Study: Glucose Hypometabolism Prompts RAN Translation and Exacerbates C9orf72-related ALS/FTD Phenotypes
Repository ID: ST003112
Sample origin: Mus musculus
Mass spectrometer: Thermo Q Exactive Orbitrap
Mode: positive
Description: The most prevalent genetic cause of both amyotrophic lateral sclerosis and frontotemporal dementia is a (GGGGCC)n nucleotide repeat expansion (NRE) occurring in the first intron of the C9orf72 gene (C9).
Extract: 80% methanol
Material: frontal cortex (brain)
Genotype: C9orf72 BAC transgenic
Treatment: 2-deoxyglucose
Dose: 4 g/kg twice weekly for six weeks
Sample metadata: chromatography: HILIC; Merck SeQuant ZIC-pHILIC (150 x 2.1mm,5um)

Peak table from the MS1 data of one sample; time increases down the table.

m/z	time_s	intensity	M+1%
148.042	464	9.8e4	-
106.065	464	3.7e4	-
212.113	464	3.5e4	-
152.081	464	2.9e4	-
207.103	464	2.4e4	-
148.060	466	1.8e5	-
196.096	466	1.1e5	-
118.122	466	1.1e5	-
129.102	466	1.0e5	-
352.122	466	3.2e4	-
249.067	466	3.1e4	-
758.217	466	2.4e4	-
73.039	467	1.2e5	-
97.076	467	6.1e4	-
371.149	467	6.0e4	-
283.115	467	5.6e4	-
205.064	467	5.1e4	-
195.112	467	3.7e4	-
210.112	467	3.5e4	-
325.053	467	2.9e4	-
467.077	467	2.5e4	-
112.087	468	3.2e5	-
146.980	468	3.1e5	-
329.620	468	2.6e5	-
288.202	468	1.9e5	-
438.172	468	1.7e5	17
198.123	468	1.6e5	-
211.112	468	1.2e5	-
204.086	468	1.0e5	-
174.127	468	8.1e4	-
261.180	468	6.3e4	-
165.113	468	6.1e4	-
431.669	468	4.5e4	-
330.122	468	4.5e4	-
264.153	468	4.1e4	-
676.814	468	3.8e4	-
278.193	468	3.8e4	-
491.189	468	3.6e4	-
318.136	468	3.4e4	-
357.248	468	3.1e4	-
328.095	468	3.0e4	-
154.133	468	2.4e4	-
409.200	469	4.0e5	-
102.066	469	2.4e5	-
167.053	469	2.4e5	-
326.125	469	2.2e5	-
90.066	469	2.1e5	-
372.197	469	2.0e5	-
150.077	469	1.8e5	-
507.168	469	1.5e5	-
146.069	469	1.5e5	-
287.094	469	1.1e5	-
190.107	469	1.0e5	-
244.056	469	9.7e4	-
416.190	469	8.6e4	-
134.069	469	8.1e4	-
224.579	469	6.2e4	-
189.035	469	5.2e4	-
160.133	469	4.7e4	-
186.075	469	4.7e4	-
235.912	469	4.6e4	-
230.139	469	4.5e4	-
143.117	469	4.3e4	-
126.102	469	3.6e4	-
157.071	469	3.5e4	-
162.098	469	3.3e4	-
589.170	469	3.1e4	-
201.123	469	2.9e4	-
191.163	469	2.7e4	-
230.230	469	2.7e4	-
188.077	469	2.5e4	-
303.071	471	3.5e5	7
349.168	471	1.2e5	-
144.101	471	1.1e5	-
209.128	471	1.0e5	-
385.074	471	9.0e4	-
730.859	471	4.5e4	89
137.107	471	3.9e4	-
266.149	471	3.6e4	-
157.133	471	3.6e4	-
334.181	471	3.2e4	-
369.096	471	3.2e4	-
213.159	471	2.5e4	-
205.114	472	1.3e5	-
330.058	472	5.9e4	-
207.077	472	5.4e4	-
407.183	472	5.1e4	-
227.111	472	4.5e4	-
239.138	472	4.0e4	-
430.155	472	3.2e4	-
177.065	472	2.4e4	-
186.148	472	2.3e4	-
217.103	473	2.0e5	-
235.114	473	8.9e4	-
284.159	473	8.0e4	-
113.107	473	7.2e4	-
153.065	473	4.5e4	-
185.091	473	4.5e4	-
261.143	473	3.6e4	-
235.091	473	2.8e4	-
